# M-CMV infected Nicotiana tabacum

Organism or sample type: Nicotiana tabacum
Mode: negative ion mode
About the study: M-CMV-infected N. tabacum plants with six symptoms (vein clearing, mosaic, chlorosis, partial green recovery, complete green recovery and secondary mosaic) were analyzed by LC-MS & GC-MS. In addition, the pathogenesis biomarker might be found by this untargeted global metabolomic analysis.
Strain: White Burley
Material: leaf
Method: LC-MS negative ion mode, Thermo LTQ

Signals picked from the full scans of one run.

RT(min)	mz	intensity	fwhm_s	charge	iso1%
0.09	86.2	8.2e2	34	-	-
0.32	178.3	9.1e2	8	-	-
0.55	405.0	3.4e3	2	1	15
0.55	613.0	2.0e3	3	-	-
0.55	383.8	6.0e2	3	-	-
0.55	619.0	5.7e2	2	-	-
0.55	597.9	5.5e2	3	-	-
0.56	407.1	4.6e3	2	1	24
0.56	111.1	4.4e3	4	-	-
0.56	409.1	2.2e3	2	-	-
0.56	85.1	1.8e3	3	-	-
0.56	390.0	1.7e3	3	-	-
0.56	421.0	1.1e3	1	-	-
0.56	205.0	1.1e3	3	-	-
0.56	638.3	1.0e3	2	-	-
0.56	381.0	5.6e2	3	-	-
0.57	332.1	2.6e3	4	-	-
0.58	291.0	2.7e3	5	-	-
0.58	579.1	7.4e2	2	-	-
0.59	392.9	4.4e3	2	-	-
0.59	297.0	9.3e2	3	-	-
0.59	110.1	7.8e2	3	-	-
0.60	207.0	4.7e3	3	1	6
0.60	305.0	4.5e3	3	-	-
0.60	488.4	2.2e3	1	-	-
0.60	217.0	1.4e3	5	-	-
0.60	454.7	3.2e3	2	-	-
0.60	294.9	1.8e3	5	-	-
0.60	300.1	7.7e2	1	-	-
0.61	203.0	4.7e3	3	-	-
0.61	243.0	2.5e3	2	-	-
0.61	351.1	2.2e3	3	-	-
0.61	142.1	1.8e3	3	-	-
0.61	128.3	1.7e3	2	-	-
0.62	327.0	4.1e3	2	-	-
0.62	229.0	3.5e3	3	-	-
0.62	522.8	3.2e3	3	-	-
0.62	506.9	2.5e3	7	-	-
0.63	420.9	3.9e3	3	-	-
0.63	204.0	3.0e3	5	-	-
0.63	360.1	2.9e3	4	-	-
0.63	383.8	2.7e3	6	-	-
0.63	202.2	2.5e3	2	-	-
0.63	293.9	2.4e3	1	-	-
0.63	394.0	2.2e3	1	-	-
0.63	412.8	2.2e3	2	-	-
0.63	529.0	2.0e3	2	-	-
0.63	240.9	2.0e3	2	-	-
0.63	421.9	1.9e3	3	-	-
0.63	215.0	1.9e3	1	-	-
0.63	560.9	1.8e3	3	-	-
0.63	304.0	1.7e3	3	-	-
0.63	456.1	1.7e3	2	-	-
0.63	350.0	1.3e3	2	-	-
0.63	978.5	1.1e3	3	-	-
0.63	418.1	1.1e3	3	-	-
0.63	238.9	4.8e3	2	-	-
0.63	437.7	4.8e3	3	-	-
0.63	436.8	4.6e3	4	-	-
0.63	339.0	3.5e3	4	-	-
0.63	550.8	3.4e3	5	-	-
0.63	498.8	3.1e3	3	-	-
0.63	120.0	2.9e3	3	-	-
0.63	637.7	2.9e3	2	-	-
0.63	347.9	2.6e3	3	-	-
0.63	598.9	2.6e3	7	-	-
0.63	612.6	2.5e3	2	-	-
0.63	776.8	2.5e3	5	-	-
0.63	632.8	2.3e3	3	-	-
0.63	623.7	2.2e3	2	-	-
0.63	732.2	2.2e3	5	-	-
0.63	516.8	2.1e3	2	-	-
0.63	527.9	2.1e3	5	-	-
0.63	675.8	2.1e3	3	-	-
0.63	178.0	2.0e3	3	-	-
0.63	686.8	2.0e3	3	-	-
0.63	551.8	2.0e3	3	-	-
0.63	824.6	2.0e3	2	-	-
0.63	659.8	1.9e3	4	-	-
0.63	563.9	1.9e3	2	-	-
0.63	510.5	1.9e3	2	-	-
0.63	535.9	1.8e3	3	-	-
0.63	691.8	1.7e3	6	-	-
0.63	729.8	1.6e3	3	-	-
0.63	442.9	1.5e3	8	-	-
0.63	654.7	1.3e3	3	-	-
0.63	657.0	1.1e3	2	-	-
0.64	539.8	3.9e3	2	-	-
0.64	743.7	3.5e3	2	-	-
0.64	945.5	3.4e3	1	-	-
0.64	440.8	3.3e3	3	-	-
0.64	260.2	3.3e3	5	-	-
0.64	819.9	3.0e3	4	-	-
0.64	840.8	2.9e3	3	-	-
0.64	176.0	2.9e3	3	-	-
0.64	906.6	2.6e3	3	-	-
0.64	854.6	2.4e3	5	-	-
0.64	708.8	2.4e3	2	-	-
0.64	642.9	2.4e3	2	-	-
0.64	714.7	2.3e3	2	-	-
0.64	720.7	2.3e3	2	-	-
0.64	578.8	2.2e3	3	-	-
0.64	905.6	2.2e3	1	-	-
0.64	571.8	2.2e3	3	-	-
0.64	793.4	2.0e3	3	-	-
0.64	575.8	2.0e3	8	-	-
0.64	576.8	1.9e3	3	-	-
0.64	645.9	1.9e3	2	-	-
0.64	881.5	1.9e3	5	-	-
0.64	473.9	1.8e3	7	-	-
0.64	636.7	1.7e3	2	-	-
0.64	615.8	1.6e3	3	-	-
0.64	782.5	1.6e3	3	-	-
0.64	989.2	1.5e3	4	-	-
0.64	932.5	1.3e3	3	-	-
0.65	702.6	4.3e3	3	-	-
0.65	969.3	3.5e3	2	-	-
0.65	640.7	3.4e3	3	-	-
0.65	436.3	3.2e3	4	-	-
0.65	842.6	3.1e3	3	-	-
0.65	844.7	3.1e3	2	-	-
0.65	671.7	2.9e3	3	-	-
0.65	717.5	2.9e3	3	-	-
0.65	541.9	2.8e3	2	-	-
0.65	817.6	2.6e3	4	1	51
0.65	825.7	2.6e3	2	-	-
0.65	736.8	2.4e3	5	-	-
0.65	903.7	2.4e3	5	-	-
0.65	718.7	2.1e3	4	-	-
0.65	319.1	1.8e3	6	-	-
0.65	679.8	1.8e3	2	-	-
0.65	733.7	1.7e3	3	-	-
0.65	987.6	1.4e3	3	-	-
0.65	537.8	1.3e3	3	-	-
0.65	804.5	4.6e3	3	-	-
0.65	807.6	4.5e3	2	1	60
0.65	462.7	4.5e3	3	-	-
0.65	299.9	4.4e3	2	-	-
0.65	803.5	3.7e3	3	-	-
0.65	688.8	3.4e3	2	-	-
0.65	650.8	3.0e3	3	-	-
0.65	907.3	3.0e3	4	-	-
0.65	766.9	2.8e3	4	-	-
0.65	735.6	2.7e3	2	-	-
0.65	744.2	2.6e3	3	-	-
0.65	762.6	2.6e3	4	-	-
0.65	752.6	2.5e3	4	-	-
0.65	952.5	2.4e3	3	-	-
0.65	570.8	2.4e3	4	-	-
0.65	991.3	2.3e3	3	1	88
0.65	652.8	2.2e3	4	-	-
0.65	802.4	2.1e3	5	-	-
0.65	774.9	2.1e3	3	-	-
0.65	874.7	2.0e3	3	1	88
0.65	700.5	2.0e3	2	-	-
0.65	746.6	1.9e3	3	-	-
0.65	912.9	1.9e3	4	-	-
0.65	967.4	1.8e3	3	-	-
0.65	838.2	1.8e3	3	-	-
0.65	935.9	1.7e3	3	-	-
0.65	846.7	1.6e3	2	-	-
0.65	822.6	1.6e3	4	-	-
0.65	783.8	1.4e3	3	-	-
0.66	689.7	3.9e3	2	-	-
0.66	687.7	3.6e3	4	-	-
0.66	626.8	3.1e3	5	1	43
0.66	690.8	3.1e3	4	-	-
0.66	672.8	3.1e3	3	-	-
0.66	754.8	2.8e3	4	-	-
0.66	218.1	2.8e3	5	-	-
0.66	789.8	2.7e3	1	-	-
0.66	303.0	2.7e3	4	-	-
0.66	589.9	2.6e3	3	-	-
0.66	973.6	2.4e3	3	-	-
0.66	786.8	2.3e3	3	-	-
0.66	587.8	2.3e3	2	-	-
0.66	697.8	2.2e3	6	-	-
0.66	792.7	2.2e3	4	-	-
0.66	780.0	2.2e3	5	-	-
0.66	760.8	2.0e3	4	-	-
0.66	814.9	2.0e3	5	-	-
0.66	758.8	2.0e3	4	-	-
0.66	757.8	2.0e3	3	-	-
0.66	625.8	2.0e3	3	-	-
0.66	739.1	1.9e3	2	-	-
0.66	698.9	1.9e3	4	-	-
0.66	748.6	1.9e3	5	-	-
0.66	954.0	1.9e3	3	-	-
0.66	760.0	1.8e3	6	-	-
0.66	764.5	1.8e3	3	-	-
0.66	909.3	1.6e3	4	-	-
0.66	526.9	1.6e3	3	-	-
0.66	861.5	1.6e3	4	-	-
0.67	485.8	4.8e3	3	-	-
0.67	548.9	4.8e3	3	-	-
0.67	610.9	4.6e3	2	-	-
0.67	486.8	4.3e3	2	-	-
0.67	325.0	4.2e3	2	-	-
0.67	422.9	4.2e3	2	-	-
0.67	423.8	4.1e3	3	-	-
